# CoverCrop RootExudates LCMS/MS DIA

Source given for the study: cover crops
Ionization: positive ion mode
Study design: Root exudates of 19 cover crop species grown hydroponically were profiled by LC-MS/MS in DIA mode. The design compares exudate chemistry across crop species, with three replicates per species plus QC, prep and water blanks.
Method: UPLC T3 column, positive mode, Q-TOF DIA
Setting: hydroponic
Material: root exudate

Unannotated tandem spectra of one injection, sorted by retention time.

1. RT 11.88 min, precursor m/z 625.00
strong (>30%): 561.129 560.131 559.131 554.371 531.424
medium (5-30%): 617.360 577.518 562.129 555.373 554.872 532.426 355.070 283.264 281.051 279.094 267.000 211.112 201.047

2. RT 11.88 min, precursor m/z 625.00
strong (>30%): 561.130 560.131 559.131 554.370 531.424
medium (5-30%): 617.360 577.520 562.130 554.872 532.427 355.070 283.263 281.051 279.094 266.999 211.112 207.033 201.047

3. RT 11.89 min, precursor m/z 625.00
strong (>30%): 561.130 560.132 559.131 554.371 531.424
medium (5-30%): 617.360 562.130 554.872 532.427 494.566 355.070 283.263 281.051 279.093 266.999 211.111 207.032 201.047

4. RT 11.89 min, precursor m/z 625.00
strong (>30%): 561.129 560.131 559.131 554.370 531.423
medium (5-30%): 617.360 577.519 562.130 554.871 494.565 355.070 283.263 281.052 279.094 266.999 211.112 207.032 201.046

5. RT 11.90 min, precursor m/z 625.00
strong (>30%): 561.130 560.131 559.131 554.370
medium (5-30%): 577.519 562.130 554.872 531.423 494.566 355.070 283.263 281.051 279.094 267.000 211.112 210.149 207.033 201.047

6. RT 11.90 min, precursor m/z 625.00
strong (>30%): 561.130 560.132 559.132 554.370 494.566
medium (5-30%): 577.519 562.130 554.872 495.570 355.070 283.264 281.052 279.094 267.000 211.112 210.149 207.033 201.047

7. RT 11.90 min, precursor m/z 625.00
strong (>30%): 561.129 560.131 559.131 554.370 494.566 210.149
medium (5-30%): 577.519 562.130 555.369 554.872 495.569 355.069 313.181 281.051 279.094 267.000 211.112 201.047

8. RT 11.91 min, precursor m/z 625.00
strong (>30%): 561.130 560.132 559.131 554.370 494.566 210.149
medium (5-30%): 577.519 555.367 554.871 495.569 355.070 313.181 281.051 279.094 266.999 228.160 211.112 201.047

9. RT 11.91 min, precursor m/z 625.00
strong (>30%): 561.130 560.132 559.131 555.367 554.871 554.370 494.566 228.160 210.149
medium (5-30%): 577.518 563.503 495.569 355.070 281.052 279.094 267.000 211.112 201.047

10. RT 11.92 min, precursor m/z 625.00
strong (>30%): 559.131 555.366 554.370 494.565 228.160 210.149
medium (5-30%): 577.519 563.504 561.130 560.131 554.872 553.362 523.360 517.336 279.093 211.152 211.111 201.046

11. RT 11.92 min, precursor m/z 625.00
strong (>30%): 559.131 554.370 228.159 210.149
medium (5-30%): 577.519 563.503 560.132 555.366 554.872 553.362 534.354 517.335 494.565 279.093 211.152 211.112 201.047 100.076

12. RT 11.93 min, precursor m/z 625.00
strong (>30%): 555.366 554.370 228.159 210.149
medium (5-30%): 577.518 563.502 559.131 554.872 553.362 534.355 517.334 494.566 310.310 279.094 211.152 211.111 201.047 100.076

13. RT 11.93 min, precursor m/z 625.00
strong (>30%): 554.370 228.159 210.149
medium (5-30%): 577.519 563.504 555.366 554.872 534.355 494.567 310.311 279.094 275.274 211.152 211.112 201.047 135.117 100.076 95.086

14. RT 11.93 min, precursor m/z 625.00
strong (>30%): 228.160 210.149
medium (5-30%): 577.519 555.365 554.370 534.356 310.311 293.284 279.094 275.274 211.112 201.046 135.117 121.101 100.076 97.101 95.086 83.085

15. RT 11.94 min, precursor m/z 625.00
strong (>30%): 310.311 228.160 210.149
medium (5-30%): 617.358 577.519 577.346 555.366 554.369 534.356 293.285 279.094 275.274 211.112 201.046 135.117 121.101 97.101 95.086

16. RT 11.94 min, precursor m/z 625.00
strong (>30%): 577.346 310.310 210.149
medium (5-30%): 617.359 577.520 555.365 554.369 293.284 279.094 275.274 228.159 211.112 201.047 135.117 121.101 97.102 95.086 83.086

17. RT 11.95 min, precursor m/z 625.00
strong (>30%): 617.360 577.346 310.310 210.149
medium (5-30%): 618.364 578.350 577.520 555.365 293.284 279.094 275.274 228.160 211.111 201.046 135.117 121.101 97.101 95.086

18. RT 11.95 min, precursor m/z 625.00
strong (>30%): 617.360 578.349 577.346 210.149
medium (5-30%): 618.363 603.443 555.365 504.345 310.311 279.094 275.274 228.159 211.113 201.047 135.117 121.101 97.101 95.086

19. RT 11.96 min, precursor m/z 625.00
strong (>30%): 617.360 578.349 577.346 504.345 210.149
medium (5-30%): 618.363 603.443 559.419 555.365 505.347 310.311 283.170 279.094 228.160 211.111 201.047 135.117 95.086

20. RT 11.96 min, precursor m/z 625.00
strong (>30%): 578.349 577.346 504.345 210.149
medium (5-30%): 618.363 617.360 603.445 559.419 515.392 505.348 471.365 427.339 310.311 283.170 279.094 228.160 211.112 201.046

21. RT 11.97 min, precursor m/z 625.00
strong (>30%): 578.349 577.346 504.345 210.149
medium (5-30%): 618.364 617.360 603.443 579.352 559.418 515.392 505.348 471.365 427.339 383.314 283.170 279.094 211.112 201.047

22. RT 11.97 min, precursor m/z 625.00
strong (>30%): 577.346 505.348 504.345 283.170 210.149
medium (5-30%): 617.360 579.352 578.350 559.418 520.375 515.392 471.366 427.339 383.314 284.173 279.094 211.112 201.047

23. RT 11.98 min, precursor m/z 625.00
strong (>30%): 577.346 505.348 504.345 283.170 210.149
medium (5-30%): 617.359 578.349 577.522 559.418 520.376 516.347 515.392 471.366 427.340 383.314 279.094 211.112 201.047

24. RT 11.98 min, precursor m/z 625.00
strong (>30%): 577.346 505.348 504.344 283.169
medium (5-30%): 578.349 577.521 559.418 521.378 520.375 516.345 515.392 471.365 427.339 284.173 279.094 211.112 210.149 201.046

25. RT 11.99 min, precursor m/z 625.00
strong (>30%): 577.346 520.376 505.347 504.345 283.170
medium (5-30%): 578.349 577.520 521.379 517.350 516.345 515.391 471.365 427.339 295.170 279.093 211.112 210.149 201.047

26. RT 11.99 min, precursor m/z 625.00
strong (>30%): 577.346 520.376 516.344 505.347 504.344 283.170
medium (5-30%): 605.403 578.349 577.520 521.379 517.347 515.391 471.366 427.339 279.093 211.112 210.148 201.047

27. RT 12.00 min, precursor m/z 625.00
strong (>30%): 520.376 517.348 516.345 504.345 284.295 283.170
medium (5-30%): 605.404 577.519 577.347 563.504 515.392 505.347 471.366 427.339 295.170 279.094 211.112 201.047

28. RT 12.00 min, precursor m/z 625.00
strong (>30%): 517.349 516.345 504.345 284.295
medium (5-30%): 605.403 577.519 563.504 520.375 505.346 471.366 427.339 295.170 285.298 283.170 281.189 279.093 211.112 201.046

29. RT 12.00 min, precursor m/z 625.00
strong (>30%): 516.344 284.295
medium (5-30%): 605.907 605.404 577.520 563.503 520.375 517.348 504.345 471.365 295.170 285.298 283.170 281.190 279.094 211.112 201.046 100.076

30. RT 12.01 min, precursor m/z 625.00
strong (>30%): 284.295
medium (5-30%): 605.404 577.518 563.503 517.347 516.344 285.298 281.189 279.093 211.112 201.046
weak (<5%): 561.460 353.173 295.169

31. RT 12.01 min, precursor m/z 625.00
strong (>30%): 284.295
medium (5-30%): 605.403 516.344 285.299 279.094 211.112 201.046
weak (<5%): 577.518 517.348 281.190

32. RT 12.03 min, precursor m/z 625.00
strong (>30%): 284.295
medium (5-30%): 504.344 285.298
weak (<5%): 516.345 505.348 283.170

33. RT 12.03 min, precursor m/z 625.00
strong (>30%): 284.295
medium (5-30%): 516.344 505.347 504.344 285.298 283.170
weak (<5%): 605.403 583.390

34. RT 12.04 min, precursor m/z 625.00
strong (>30%): 504.345 284.295
medium (5-30%): 583.391 516.345 505.348 285.298 283.170 279.094 211.112 201.046
weak (<5%): 605.403 583.894 577.519 281.190

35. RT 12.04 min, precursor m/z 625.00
strong (>30%): 504.345 284.295
medium (5-30%): 605.906 605.403 583.893 583.392 577.519 517.349 516.345 505.348 285.299 283.170 281.190 279.094 211.112 201.047
weak (<5%): 609.319

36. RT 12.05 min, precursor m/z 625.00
strong (>30%): 504.345 284.295 283.170
medium (5-30%): 609.321 605.907 605.403 583.893 583.391 577.519 563.504 517.349 516.345 505.348 285.299 281.190 279.094 211.112 201.047

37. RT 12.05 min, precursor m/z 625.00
strong (>30%): 583.391 516.344 505.347 504.344 284.295 283.170
medium (5-30%): 609.322 605.905 605.403 584.394 583.893 577.520 517.349 285.297 281.190 279.093 211.112 201.046

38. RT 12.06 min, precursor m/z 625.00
strong (>30%): 605.404 583.893 583.391 516.345 504.344 284.295 283.170 281.190 279.094 211.112 201.047
medium (5-30%): 609.321 605.907 584.395 577.519 517.350 505.348 237.128

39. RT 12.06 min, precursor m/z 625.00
strong (>30%): 605.404 583.894 583.391 577.519 517.350 516.345 504.344 283.170 281.190 279.093 237.127 211.112 201.047
medium (5-30%): 605.906 584.395 563.504 505.346 284.295

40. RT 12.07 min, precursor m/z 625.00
strong (>30%): 583.893 583.392 517.349 516.345
medium (5-30%): 605.905 605.405 584.394 577.520 563.504 504.345 295.170 283.171 281.190 279.094 237.128 211.112 207.081 201.047

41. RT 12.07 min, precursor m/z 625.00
strong (>30%): 583.391 517.348 516.345
medium (5-30%): 605.904 605.404 584.395 583.892 577.519 563.503 295.170 281.190 279.093 237.128 227.107 222.104 211.112 207.080 201.046

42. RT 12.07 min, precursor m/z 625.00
strong (>30%): 517.348 516.344
medium (5-30%): 605.405 584.394 583.893 583.391 577.518 518.351 295.170 281.190 279.093 237.127 227.107 211.112 207.081 201.046
weak (<5%): 222.104 221.096

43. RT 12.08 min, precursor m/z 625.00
strong (>30%): 517.348 516.345
medium (5-30%): 605.404 583.893 583.391 518.351 295.170 279.093 237.128 227.107 211.112 201.046
weak (<5%): 584.395 577.519 281.190

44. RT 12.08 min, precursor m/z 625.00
strong (>30%): 517.348 516.344
medium (5-30%): 583.893 583.391 518.351 295.170 279.094 237.127 227.107 211.112
weak (<5%): 584.395 201.046

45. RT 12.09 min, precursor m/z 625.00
strong (>30%): 517.348 516.345
medium (5-30%): 583.893 583.391 518.351 295.170 227.107
weak (<5%): 584.394 279.094 237.128 211.112 201.047

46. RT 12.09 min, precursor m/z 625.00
strong (>30%): 517.348 516.344
medium (5-30%): 583.893 583.391 518.351 295.170 227.106 211.112
weak (<5%): 584.395 201.046

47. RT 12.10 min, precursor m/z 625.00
strong (>30%): 517.348 516.345
medium (5-30%): 584.394 583.893 583.391 518.352 295.170 279.094 227.107 211.112 201.047
weak (<5%): 605.287 577.519 237.128

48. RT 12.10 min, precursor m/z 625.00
strong (>30%): 583.391 517.348 516.345
medium (5-30%): 605.287 584.394 583.893 577.519 518.352 295.170 279.094 237.128 227.106 211.112 201.047 133.087
weak (<5%): 605.405

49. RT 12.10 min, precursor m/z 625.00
strong (>30%): 583.893 583.391 517.348 516.344
medium (5-30%): 605.403 605.287 584.394 577.518 563.503 549.488 295.170 279.094 237.128 227.106 211.112 201.046 133.086 117.091

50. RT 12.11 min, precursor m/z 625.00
strong (>30%): 583.893 583.391 516.345
medium (5-30%): 605.405 605.287 584.395 577.519 549.488 517.349 295.170 281.190 279.093 237.127 211.112 201.047 133.087 117.092 89.060

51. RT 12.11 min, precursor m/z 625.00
strong (>30%): 583.892 583.391
medium (5-30%): 606.292 605.286 584.394 577.519 563.503 549.487 517.350 516.344 295.170 281.190 279.093 237.127 211.112 201.046 133.086 117.091

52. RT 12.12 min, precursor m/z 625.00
strong (>30%): 583.893 583.391
medium (5-30%): 606.291 605.288 584.394 577.518 563.503 549.488 516.345 295.172 281.191 279.094 237.127 211.112 201.047 133.087 117.091 89.060

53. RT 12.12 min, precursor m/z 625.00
strong (>30%): 583.893 583.391
medium (5-30%): 605.286 584.896 584.394 577.518 563.503 549.487 295.169 281.189 279.094 237.128 211.112 201.046 177.112 133.086 117.091 89.060

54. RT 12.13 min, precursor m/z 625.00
strong (>30%): 583.893 583.391
medium (5-30%): 605.287 584.394 577.518 563.502 549.488 295.169 281.190 279.094 237.128 211.112 201.046 177.113 133.087 117.091 100.076 89.060

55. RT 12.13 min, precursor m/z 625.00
strong (>30%): 583.893 583.391
medium (5-30%): 605.288 584.394 577.520 563.504 549.488 319.300 281.191 279.094 237.127 211.112 201.046 177.112 133.087 117.091 100.076 89.060

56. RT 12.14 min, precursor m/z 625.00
strong (>30%): 583.893 583.390
medium (5-30%): 584.393 577.518 563.504 549.487 319.300 281.190 279.093 237.127 211.112 201.046 177.113 133.087 117.091 109.101 95.086 89.060

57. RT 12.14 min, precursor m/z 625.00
strong (>30%): 583.893 583.391
medium (5-30%): 584.394 577.518 563.503 549.488 319.299 281.190 279.094 211.112 201.046 177.112 133.088 117.091 109.102 95.086 89.060 81.070

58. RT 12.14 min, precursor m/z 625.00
strong (>30%): 583.893 583.391
medium (5-30%): 584.394 577.518 549.487 336.326 319.300 301.289 279.094 211.112 201.047 177.112 133.088 117.091 109.101 95.086 89.060 81.070

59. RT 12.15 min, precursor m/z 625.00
strong (>30%): 583.893 583.391 522.597 319.300
medium (5-30%): 584.393 577.518 549.487 523.600 301.289 283.264 279.094 201.047 177.113 133.088 109.102 95.086 89.060 81.070

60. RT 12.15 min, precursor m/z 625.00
strong (>30%): 583.893 583.391 522.597
medium (5-30%): 606.394 584.392 577.518 549.488 523.600 516.345 319.300 283.263 279.094 201.047 177.112 133.087 109.101 95.085 89.060

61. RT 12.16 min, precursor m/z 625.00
strong (>30%): 583.893 583.391 523.601 522.597
medium (5-30%): 606.895 606.393 584.391 577.518 549.487 516.345 319.300 283.263 279.093 201.046 177.112 133.087 95.086 89.060

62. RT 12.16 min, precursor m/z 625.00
strong (>30%): 606.394 583.893 583.390 523.601 522.597
medium (5-30%): 607.396 606.895 584.390 577.517 575.476 549.487 516.344 283.263 279.094 201.047 177.112 133.087 89.060

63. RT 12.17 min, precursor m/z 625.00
strong (>30%): 606.394 583.391 523.601 522.597
medium (5-30%): 607.397 606.896 584.887 584.388 583.893 577.516 575.476 549.488 518.359 516.345 279.094 201.047 133.087 89.060

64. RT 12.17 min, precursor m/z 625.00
strong (>30%): 606.896 606.394 583.391 523.601 522.597
medium (5-30%): 607.397 584.885 584.386 583.893 575.476 549.487 518.360 516.344 279.094 201.047 177.112 133.086 89.060

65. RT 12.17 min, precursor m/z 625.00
strong (>30%): 606.896 606.394 584.385 583.391 575.475 523.600 522.597 518.360
medium (5-30%): 607.397 584.885 583.893 576.479 549.488 519.364 516.345 297.185 201.047 133.086

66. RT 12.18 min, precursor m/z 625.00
strong (>30%): 606.896 606.394 584.384 583.391 522.597 518.360
medium (5-30%): 607.398 585.385 584.884 583.893 576.479 575.476 549.487 523.600 519.364 297.185 201.046 133.086

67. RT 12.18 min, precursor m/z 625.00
strong (>30%): 606.896 606.394 584.884 584.383 522.598 518.360
medium (5-30%): 607.397 585.385 583.893 583.391 575.476 562.369 549.487 523.600 519.364 297.185 133.086 89.060

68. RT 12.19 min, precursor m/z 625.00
strong (>30%): 606.896 606.394 584.883 584.382 522.597 518.360
medium (5-30%): 607.397 585.385 583.892 583.391 575.475 562.870 562.367 523.600 519.363 297.185 201.047 133.086

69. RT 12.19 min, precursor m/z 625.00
strong (>30%): 606.895 606.393 584.883 584.382 562.368 522.597 519.363 518.360
medium (5-30%): 617.359 607.397 585.384 583.893 583.391 562.870 549.487 523.600 297.185 133.086

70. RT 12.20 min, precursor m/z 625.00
strong (>30%): 606.896 606.394 584.883 584.382 562.368 519.364 518.360
medium (5-30%): 617.360 607.397 585.385 583.893 583.392 562.870 523.601 522.597 297.185 211.112 133.086

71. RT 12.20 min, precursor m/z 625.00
strong (>30%): 617.360 606.896 606.394 584.884 584.382 562.870 562.368 518.360
medium (5-30%): 618.364 585.385 583.391 563.371 540.355 522.598 519.364 297.185 211.112 133.086

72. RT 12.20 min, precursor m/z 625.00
strong (>30%): 618.364 617.360 606.394 584.884 584.382 562.870 562.368 518.360
medium (5-30%): 606.896 585.385 583.392 563.371 540.856 540.355 522.597 519.364 297.185 211.112

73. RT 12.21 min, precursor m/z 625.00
strong (>30%): 618.364 617.360 584.883 584.382 562.870 562.368 540.355 518.357 211.112
medium (5-30%): 606.393 585.385 583.391 563.371 540.857 522.597 519.362 281.190 133.087

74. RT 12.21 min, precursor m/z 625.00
strong (>30%): 618.364 617.360 584.382 562.870 562.368 540.355 211.112
medium (5-30%): 619.365 584.883 583.392 563.371 549.487 540.857 522.597 518.354 366.279 281.190 133.086
